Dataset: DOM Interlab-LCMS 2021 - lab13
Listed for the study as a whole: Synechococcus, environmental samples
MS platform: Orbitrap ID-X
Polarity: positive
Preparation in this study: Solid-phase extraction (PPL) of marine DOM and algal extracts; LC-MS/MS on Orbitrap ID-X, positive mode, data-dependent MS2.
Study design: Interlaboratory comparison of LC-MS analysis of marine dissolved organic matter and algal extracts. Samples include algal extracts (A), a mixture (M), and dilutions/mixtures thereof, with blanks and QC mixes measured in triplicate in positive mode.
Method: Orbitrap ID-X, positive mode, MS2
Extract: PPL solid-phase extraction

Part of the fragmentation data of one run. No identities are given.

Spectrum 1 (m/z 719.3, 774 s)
strong (>30%): 284.6 474.8 719.3
medium (5-30%): 85.1 155.2 172.2 173.2 266.5 285.6 326.6 438.8 456.8 475.8 529.0

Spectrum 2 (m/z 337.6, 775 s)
strong (>30%): 221.4
medium (5-30%): 89.1 151.2 222.4 305.5
weak (<5%): 81.2 85.1 90.2 95.2 152.3 173.5 305.6 337.6 337.6

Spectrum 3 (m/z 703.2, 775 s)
strong (>30%): 89.1 133.2 503.8 703.2
medium (5-30%): 85.2 87.1 90.2 134.2 177.3 221.4 415.7 504.8 686.2 687.2

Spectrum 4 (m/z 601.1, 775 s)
strong (>30%): 89.1 133.2 415.7 584.0 601.1
medium (5-30%): 85.2 87.1 117.2 130.2 177.3 257.5 301.6 416.7 585.0

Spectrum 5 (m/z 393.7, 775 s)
strong (>30%): 89.1 195.3 377.7 393.7
medium (5-30%): 71.2 85.2 133.2 151.2 173.5 177.3
weak (<5%): 69.1 87.1 95.2 109.2

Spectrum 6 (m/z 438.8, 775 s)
strong (>30%): 89.1 133.2 239.4 421.8
medium (5-30%): 71.2 85.2 151.2 177.3 240.4 422.8
weak (<5%): 69.1 109.2 130.2 195.3

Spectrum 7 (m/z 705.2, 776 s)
strong (>30%): 284.6 460.8 705.2
medium (5-30%): 81.2 95.2 141.2 173.5 266.5 285.6 326.6 367.7 442.8 461.8 529.0

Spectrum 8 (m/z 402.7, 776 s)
strong (>30%): 81.2 95.2 109.2 201.3 215.4 307.6 335.6 353.6
medium (5-30%): 83.2 97.2 123.2 217.4 303.5 321.6

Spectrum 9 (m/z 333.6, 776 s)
strong (>30%): 71.2 85.2 89.1 151.2
medium (5-30%): 69.1 87.1 109.2 133.2 165.2 273.5 301.5 302.5 333.6 333.7

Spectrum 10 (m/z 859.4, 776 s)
strong (>30%): 173.5 173.5 213.3 789.2 806.3 807.3 824.3 825.3
medium (5-30%): 177.3 195.3 770.2 771.2 788.2 843.3

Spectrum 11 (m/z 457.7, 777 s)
strong (>30%): 457.7
medium (5-30%): 81.2 95.2 109.2 121.2 331.6 341.6 359.6 363.6 377.6 391.7 409.7 423.7 457.7

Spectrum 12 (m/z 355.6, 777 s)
strong (>30%): 95.2 305.5 355.6
medium (5-30%): 69.1 83.2 109.2 121.2 123.2 135.3 177.3 287.5 323.6 355.6 355.6

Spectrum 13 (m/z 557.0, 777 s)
strong (>30%): 89.1 133.2 371.6 540.0 557.0
medium (5-30%): 85.2 117.2 130.2 177.3 221.4 257.5 301.6 372.6 541.0

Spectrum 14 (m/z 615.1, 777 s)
strong (>30%): 89.1 133.2 415.7 615.1
medium (5-30%): 87.1 173.5 177.3 221.4 327.5 416.7 598.1
weak (<5%): 90.2 283.5 371.6

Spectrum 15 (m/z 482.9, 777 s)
strong (>30%): 89.1 133.2 283.5
medium (5-30%): 71.2 177.3 284.5 465.8 466.8 482.9
weak (<5%): 85.2 90.2 134.2 195.3 239.4

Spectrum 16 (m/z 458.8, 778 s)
strong (>30%): 331.6 359.6 377.6 391.7 409.7
medium (5-30%): 95.2 109.2 173.5 363.6 373.6 392.7 427.7 441.8 458.7

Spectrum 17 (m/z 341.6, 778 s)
strong (>30%): 291.5 341.6
medium (5-30%): 69.1 81.2 83.2 93.2 95.2 109.2 121.2 135.3 263.5 292.5 309.5 341.7

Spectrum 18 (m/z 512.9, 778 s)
strong (>30%): 89.1 133.2 327.5 495.9
medium (5-30%): 71.2 85.2 130.2 177.3 257.5 301.6 328.5 496.9 512.9 513.0

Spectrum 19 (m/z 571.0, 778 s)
strong (>30%): 89.1 133.2 371.6
medium (5-30%): 134.2 173.5 177.3 221.4 283.5 372.6 554.0 571.0
weak (<5%): 87.1 90.2 327.5

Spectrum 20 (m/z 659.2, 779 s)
strong (>30%): 89.1 133.2 459.7 659.2
medium (5-30%): 87.1 134.2 177.3 221.4 460.7 642.1
weak (<5%): 130.2 131.2 283.5 415.7

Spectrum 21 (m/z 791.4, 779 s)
strong (>30%): 89.1 133.2 591.9 791.4
medium (5-30%): 87.1 130.2 131.2 134.2 173.5 173.5 175.3 177.3 221.4 592.9

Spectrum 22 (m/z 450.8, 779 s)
strong (>30%): 89.1 215.3 243.4
medium (5-30%): 71.2 85.2 95.2 109.2 133.2 173.5 177.3 283.5 289.5 450.7 450.8

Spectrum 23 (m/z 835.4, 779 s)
strong (>30%): 89.1 133.2 636.0 637.0 835.4
medium (5-30%): 173.5 173.5 177.3 288.9 491.7 505.7 736.0 740.5 777.4

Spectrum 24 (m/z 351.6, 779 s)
strong (>30%): 291.5 319.5
medium (5-30%): 71.2 85.2 89.1 151.2 152.3 173.5 235.4 249.4 292.5 320.5 334.6 351.6

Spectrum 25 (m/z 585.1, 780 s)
strong (>30%): 89.1 133.2 371.6
medium (5-30%): 81.2 87.1 109.2 123.2 173.5 177.3 255.5 327.5 372.6 584.9 585.1

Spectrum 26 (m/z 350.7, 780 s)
strong (>30%): 71.2 89.1 151.2 291.5 319.5
medium (5-30%): 85.2 87.1 130.2 133.2 152.3 235.4 249.4 333.6 334.6

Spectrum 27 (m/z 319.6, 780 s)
strong (>30%): 71.2 85.2 89.1 278.5 279.4 319.5
medium (5-30%): 59.1 69.1 151.2 166.3 173.5 219.3 288.5 291.5

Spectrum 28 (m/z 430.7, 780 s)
strong (>30%): 81.2 95.2 109.2 120.2 363.6 363.6 412.7 430.7 430.7 430.7
medium (5-30%): 121.2 123.2 169.3 345.6

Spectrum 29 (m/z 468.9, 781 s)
strong (>30%): 89.1 133.2 283.5 451.8
medium (5-30%): 71.2 85.2 130.2 177.3 257.5 284.5 301.6 452.8 468.9
weak (<5%): 195.3

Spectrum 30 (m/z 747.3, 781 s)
strong (>30%): 89.1 133.2 548.9
medium (5-30%): 87.1 90.2 131.2 134.2 173.5 173.5 177.3 178.3 283.5 547.9 549.9

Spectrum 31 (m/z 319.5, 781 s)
strong (>30%): 71.2 85.2 89.1 151.2 166.3 278.5 279.4 319.5
medium (5-30%): 59.1 69.1 151.2 219.3 288.5 291.5

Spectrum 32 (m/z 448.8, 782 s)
strong (>30%): 157.3 171.3 173.5 213.4 243.4 257.4 271.5 448.8
medium (5-30%): 69.1 95.2 109.2 153.2 185.3 241.4

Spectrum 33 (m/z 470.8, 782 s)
strong (>30%): 89.1 109.2 133.2 284.5 285.5 453.8
medium (5-30%): 71.2 81.2 90.2 95.2 121.2 123.2 155.3 172.3

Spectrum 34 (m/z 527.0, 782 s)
strong (>30%): 89.1 133.2 327.5
medium (5-30%): 130.2 173.5 177.3 328.5 509.9 527.0
weak (<5%): 134.2 239.4 283.5 510.9 527.0

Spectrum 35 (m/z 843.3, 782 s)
strong (>30%): 173.5 313.6
medium (5-30%): 131.1 172.2 173.3 185.3 192.4 224.6 245.4 314.6 483.8 484.9 733.0 758.4

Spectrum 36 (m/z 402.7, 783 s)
strong (>30%): 303.5 307.6 321.6 353.6
medium (5-30%): 81.2 95.2 109.2 121.2 123.2 275.5 293.5 322.6 354.6 371.6

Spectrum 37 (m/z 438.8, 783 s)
strong (>30%): 89.1 133.2 239.4
medium (5-30%): 151.2 177.3 240.4 421.8
weak (<5%): 71.2 85.2 130.2 134.2 195.3 407.7 438.8

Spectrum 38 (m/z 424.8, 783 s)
strong (>30%): 89.1 133.2 239.4 407.7
medium (5-30%): 71.2 85.2 130.2 177.3 257.5 408.7
weak (<5%): 151.2 195.3 240.4 301.6

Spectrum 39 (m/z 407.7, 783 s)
strong (>30%): 89.1 133.2 407.7
medium (5-30%): 71.2 85.2 149.2 177.3 195.3 215.3 216.3 239.4 246.4 363.7 407.7

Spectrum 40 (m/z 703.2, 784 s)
strong (>30%): 89.1 133.2 503.8 703.2
medium (5-30%): 87.1 134.2 177.3 504.8
weak (<5%): 90.2 130.2 131.2 221.4 283.5 459.7

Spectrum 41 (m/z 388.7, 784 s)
strong (>30%): 289.5 307.5 325.6 339.6
medium (5-30%): 81.2 95.2 109.2 121.2 215.3 237.5 279.5 308.5 326.6 340.6

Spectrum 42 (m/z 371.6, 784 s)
strong (>30%): 81.2 95.2 109.2 121.2 289.5 303.5 305.6 307.5 321.6 325.6
medium (5-30%): 123.2 141.2 149.3 279.5

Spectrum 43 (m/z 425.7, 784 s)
strong (>30%): 89.1 133.2 408.7
medium (5-30%): 71.2 72.2 85.2 90.2 134.2 177.3 239.4 240.4 258.5 409.7
weak (<5%): 178.3

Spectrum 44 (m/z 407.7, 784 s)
strong (>30%): 89.1 407.7
medium (5-30%): 71.2 85.2 130.2 133.2 195.3 215.3 216.3 239.4 246.4 363.7 407.7
weak (<5%): 245.4

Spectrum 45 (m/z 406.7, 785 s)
strong (>30%): 215.3 245.4
medium (5-30%): 71.2 83.2 89.1 111.2 133.2 189.3 201.3 216.3 239.4 277.4
weak (<5%): 139.2 246.4

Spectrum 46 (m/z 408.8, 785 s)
strong (>30%): 89.1 133.2 195.3 408.7
medium (5-30%): 71.2 95.2 151.2 209.4 345.6 359.6 363.7 364.7 377.6 408.8

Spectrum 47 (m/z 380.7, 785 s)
strong (>30%): 89.1 133.2 195.3 363.7
medium (5-30%): 71.2 85.2 107.2 130.2 151.2 177.3 364.7
weak (<5%): 90.2 196.3 257.5

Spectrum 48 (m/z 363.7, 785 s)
strong (>30%): 89.1 133.2 195.3
medium (5-30%): 71.2 85.2 151.2 177.3 363.7
weak (<5%): 69.1 73.1 90.2 107.2 173.5 257.5

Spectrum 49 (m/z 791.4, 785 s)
strong (>30%): 89.1 133.2 177.3 591.9 592.9
medium (5-30%): 87.1 134.2 146.9 173.5 313.6 411.0 572.8 594.0 636.9

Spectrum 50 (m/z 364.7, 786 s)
strong (>30%): 89.1
medium (5-30%): 71.2 72.2 85.2 86.2 90.2 133.2 134.2 151.2 185.3 195.3 196.3 333.6 364.7

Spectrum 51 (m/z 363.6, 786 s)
strong (>30%): 89.1 133.2 195.3
medium (5-30%): 71.2 85.2 151.2 177.3 363.7
weak (<5%): 69.1 90.2 97.2 107.2 185.3 257.5

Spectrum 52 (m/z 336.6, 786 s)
strong (>30%): 89.1 133.2 151.2 319.6
medium (5-30%): 71.2 85.2 130.2 320.6
weak (<5%): 73.1 90.2 107.2 152.3 173.5 257.5

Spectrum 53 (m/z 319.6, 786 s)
strong (>30%): 71.2 89.1 151.2
medium (5-30%): 85.2 133.2
weak (<5%): 90.2 97.2 107.2 130.2 173.5 319.6

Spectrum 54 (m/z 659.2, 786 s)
strong (>30%): 89.1 133.2 177.3 459.7 659.2
medium (5-30%): 87.1 134.2 221.4 415.7 460.7
weak (<5%): 131.2 309.5 371.6 642.1

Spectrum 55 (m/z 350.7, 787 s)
strong (>30%): 89.1 151.2
medium (5-30%): 71.2 85.2 133.2 152.3 173.5 291.5 319.5 319.6 319.6 333.6
weak (<5%): 95.2 109.2

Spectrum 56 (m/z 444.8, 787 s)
strong (>30%): 95.2 345.6 377.6 395.7
medium (5-30%): 109.2 123.2 123.2 134.2 303.5 317.6 335.6 363.6 413.7 444.8

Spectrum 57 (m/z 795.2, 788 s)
strong (>30%): 209.3 237.3 293.5
medium (5-30%): 146.8 146.9 173.5 238.4 294.5 341.6 486.7 620.6 778.2 779.2 795.2

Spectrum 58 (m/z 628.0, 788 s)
strong (>30%): 89.1 133.2 415.7
medium (5-30%): 95.2 107.2 109.2 146.9 147.3 151.2 173.5 177.3 612.1 628.0 628.0

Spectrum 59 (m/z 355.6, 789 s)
strong (>30%): 305.6 355.6
medium (5-30%): 81.2 83.2 95.2 109.2 113.2 115.2 145.2 173.5 277.5 306.6 323.6 355.6

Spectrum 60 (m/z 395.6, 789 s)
strong (>30%): 89.1 95.2 109.2 133.2 195.3 196.3 378.7 395.6
medium (5-30%): 69.1 81.2 83.2 97.2 245.5 263.5
